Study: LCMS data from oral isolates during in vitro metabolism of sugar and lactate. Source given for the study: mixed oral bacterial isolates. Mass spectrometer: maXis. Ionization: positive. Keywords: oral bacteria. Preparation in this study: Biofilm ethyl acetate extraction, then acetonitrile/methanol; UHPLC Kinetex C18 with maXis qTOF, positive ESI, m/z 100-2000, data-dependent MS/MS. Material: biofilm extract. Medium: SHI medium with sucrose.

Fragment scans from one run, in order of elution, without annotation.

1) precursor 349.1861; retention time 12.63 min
strong (>30%): 349.184
medium (5-30%): 109.099 149.027 184.075 219.173 264.268 266.284 278.898 293.202 300.978 303.740 303.910 306.278 307.225 309.214 327.214 335.310 347.288
weak (<5%): 336.170

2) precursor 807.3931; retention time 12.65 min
strong (>30%): 172.115 415.188 416.192
medium (5-30%): 116.053 173.117 184.073 417.181
weak (<5%): 125.006 146.981 150.129 158.016 193.124 227.069 415.255 418.184 419.183 447.364 464.868 520.052 522.600 600.833 626.527 626.579 627.589 637.962 719.514 737.530 804.667

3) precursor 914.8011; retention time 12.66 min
strong (>30%): 522.595 523.603
medium (5-30%): 135.000 172.120 173.119 265.882 333.090 376.282 382.881 415.033 447.829 465.344 485.149 516.934 524.606 527.622 556.289 559.512 654.627 690.620 726.567 748.488 776.786 779.851 884.600 911.653 912.542 912.735

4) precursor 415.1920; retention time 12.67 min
strong (>30%): 415.188
medium (5-30%): 116.053 172.116
weak (<5%): 117.055 125.000 150.090 151.097 158.109 171.059 173.116 174.113 184.074 204.095 211.099 228.099 238.952 243.074 247.024 300.136 301.137 349.193 371.238 383.259 387.259 410.291 412.107 413.142 413.377

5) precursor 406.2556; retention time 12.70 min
strong (>30%): 184.073 265.271 406.254
medium (5-30%): 91.054 98.985 103.057 107.086 119.086 124.999 185.076 194.096 195.143 196.112 197.116 198.185 198.227 213.940 264.267 266.266 293.727 307.239 342.281 356.686 363.901 390.230 398.341 404.227 404.350

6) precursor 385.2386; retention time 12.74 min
strong (>30%): 385.235
medium (5-30%): 159.117 315.228 367.335
weak (<5%): 130.081 136.931 145.099 151.114 157.105 161.131 162.922 163.110 184.892 199.144 200.075 213.158 233.195 255.212 256.210 264.269 287.124 299.269 303.269 316.231 343.261 348.335 383.310 383.439

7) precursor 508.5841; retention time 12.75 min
strong (>30%): 508.580
medium (5-30%): 148.083 148.927 154.994 162.022 173.153 197.088 200.951 216.934 217.102 234.967 256.309 260.172 283.316 284.325 315.234 327.211 357.273 364.186 381.291 422.286 423.375 463.410 467.773 490.274 506.266 506.401 506.485

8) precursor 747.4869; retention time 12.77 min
strong (>30%): 184.073 385.234
medium (5-30%): 124.938 125.000 128.949 150.127 173.077 185.075 200.950 225.252 226.946 265.246 268.263 271.982 287.131 309.137 315.230 341.295 352.276 386.238 387.228 404.912 603.583 604.578 605.354 605.597 608.929 683.146

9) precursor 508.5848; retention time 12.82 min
strong (>30%): 508.579
medium (5-30%): 132.994 135.114 150.124 164.146 172.115 186.185 257.298 270.323 271.316 316.178 359.823 381.288 440.948 445.801 468.212 500.065 506.463
weak (<5%): 181.157 343.040 447.349 469.341 484.820 488.345 490.242 492.506 499.446 505.281

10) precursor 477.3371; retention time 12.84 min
strong (>30%): 477.332
medium (5-30%): 107.053 115.055 135.006 149.051 150.059 167.089 173.074 214.167 216.914 218.046 240.274 264.262 270.976 296.136 341.173 342.785 342.877 348.175 358.296 390.202 392.261 433.318 434.337 435.370 439.136 474.297 475.332

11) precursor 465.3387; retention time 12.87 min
strong (>30%): 121.101 133.982 135.003 181.157 194.118 201.202 243.130 262.937 307.993 311.296 406.362 443.330 448.334 463.289 463.305 463.340
medium (5-30%): 286.298 332.811 348.784 387.855 396.815 421.338

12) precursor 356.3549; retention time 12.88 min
strong (>30%): 356.351
medium (5-30%): 101.045 117.075 128.089 175.070 184.070 185.079 248.124 289.236 290.869 297.021 313.290 314.291 315.284 330.977 331.298 332.293 333.302 339.336 349.298 350.303 354.172 354.307
weak (<5%): 340.333

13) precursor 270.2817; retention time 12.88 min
strong (>30%): 270.279
medium (5-30%): 129.112 133.102 133.994 135.002 161.132 163.144 185.129 230.223 232.181

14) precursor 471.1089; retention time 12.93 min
strong (>30%): 172.114 471.104
medium (5-30%): 116.054 128.145 156.953 173.118 184.886 204.092 223.883 265.970 270.023 286.033 287.201 288.032 294.803 306.929 326.312 333.007 358.244 395.156 403.203 433.827 451.331 455.336
weak (<5%): 135.007 200.951 210.072 255.987

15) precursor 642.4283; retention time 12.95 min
strong (>30%): 642.425
medium (5-30%): 177.119 206.099 217.105 254.941 259.124 284.269 352.907 355.961 369.369 404.911 432.220 471.099 472.801 490.842 504.436 548.813 599.474 602.517 611.402 616.174 625.930 629.285 638.681 639.395 640.362 640.402 640.449

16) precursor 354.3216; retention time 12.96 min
strong (>30%): 124.999 184.073 226.952 264.268 354.321
medium (5-30%): 95.084 109.100 135.003 185.075 186.079 208.218 216.934 236.237 239.229 256.255 265.275 266.273 278.101 308.259 312.280 313.287 314.292 314.344 322.265 332.311 343.276 343.774 349.309

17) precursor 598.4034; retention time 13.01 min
strong (>30%): 598.396
medium (5-30%): 128.953 150.127 158.976 174.954 177.124 200.950 226.950 254.899 270.274 274.254 326.894 339.048 340.347 361.278 382.776 436.804 462.873 558.555 568.451 576.297 577.402 594.959 595.362 595.469 596.264 596.718 596.820

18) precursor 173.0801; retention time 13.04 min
strong (>30%): 173.078
medium (5-30%): 118.050 119.075 133.081 135.099 144.078 160.099

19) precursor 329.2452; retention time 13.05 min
strong (>30%): 329.241
medium (5-30%): 96.090 136.124 149.134 155.066 217.099 243.878 249.876 261.146 267.276 268.263 283.815 285.282 286.284 289.144 290.269 311.155 327.154 327.190 327.225 327.344

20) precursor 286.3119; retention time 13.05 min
strong (>30%): 286.310
medium (5-30%): 108.094 109.104 111.121 125.098 133.099 139.110 149.129 161.992 167.144 177.165 181.161 187.165 196.142 201.188 202.874 205.177 205.197 208.201 209.184 215.042 215.198 222.121 229.212 243.211 271.244 284.117 284.295

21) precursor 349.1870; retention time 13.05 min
strong (>30%): 349.183
medium (5-30%): 164.144 184.073 257.122 289.137 292.971 302.216 305.157 310.205 320.143 332.144 343.287 347.307
weak (<5%): 307.260 321.120 346.262

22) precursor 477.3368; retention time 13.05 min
strong (>30%): 475.319
medium (5-30%): 151.070 202.951 217.104 224.214 255.141 260.086 262.134 276.170 300.275 304.962 323.170 364.247 373.212 407.290 417.393 418.308 435.325 439.116 442.819 445.331 455.294 461.365 462.336 463.458 474.196 474.314 475.185

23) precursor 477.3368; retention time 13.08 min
strong (>30%): 475.324 477.330
medium (5-30%): 167.986 173.076 174.078 217.096 230.159 238.135 311.292 361.290 372.977 398.243 411.312 412.212 419.289 433.305 436.992 438.295 459.383 460.369 474.100 475.387
weak (<5%): 233.116 261.127 395.801 455.344 459.319 474.326

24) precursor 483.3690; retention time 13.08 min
strong (>30%): 483.362
medium (5-30%): 150.122 171.113 195.126 201.061 226.955 254.287 301.293 313.328 315.209 324.373 349.230 357.238 358.308 421.349 437.385 441.279 445.342 461.305 464.526 465.516 469.173 480.332 480.515 481.268 481.354 481.450 481.546

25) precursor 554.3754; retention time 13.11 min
strong (>30%): 551.632 552.630 554.369
medium (5-30%): 115.960 123.120 137.110 150.126 158.961 200.958 216.928 220.998 256.259 265.963 284.300 298.344 301.213 335.266 372.297 510.173 511.482 534.569 550.625 551.334 551.554 551.754 552.327 552.453 552.544

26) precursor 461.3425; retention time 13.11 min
strong (>30%): 459.317 461.337
medium (5-30%): 135.000 135.104 151.077 158.960 174.954 200.863 252.794 255.933 283.319 295.274 310.302 314.294 341.305 374.100 391.315 394.222 394.886 401.247 424.334 432.270 439.274 442.333 458.373 458.479 459.374 459.419

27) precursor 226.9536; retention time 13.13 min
strong (>30%): 98.957 107.051 111.115 113.119 126.968 142.162 145.957 158.959 169.102 171.090 184.197 199.122 225.136

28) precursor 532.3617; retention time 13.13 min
strong (>30%): 532.362
medium (5-30%): 107.047 137.117 146.981 149.131 226.948 240.240 247.093 258.912 260.079 270.977 325.140 330.241 341.155 389.255 394.867 449.789 462.323 462.892 465.213 465.338 495.341 529.782 530.265 530.323 530.460 530.524 530.556

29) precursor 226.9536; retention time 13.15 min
strong (>30%): 97.099 99.965 114.092 114.953 115.964 116.870 116.976 128.148 143.964 158.965 166.062 167.184 181.157 184.205 185.916 208.175 225.141

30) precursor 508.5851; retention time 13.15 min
strong (>30%): 508.581
medium (5-30%): 270.317
weak (<5%): 164.920 174.118 229.269 258.298 269.193 282.827 284.332 285.931 286.315 304.882 334.061 338.188 372.970 380.083 395.816 432.249 439.854 461.403 466.337 467.209 469.300 493.213 493.558 505.332 505.487 506.376
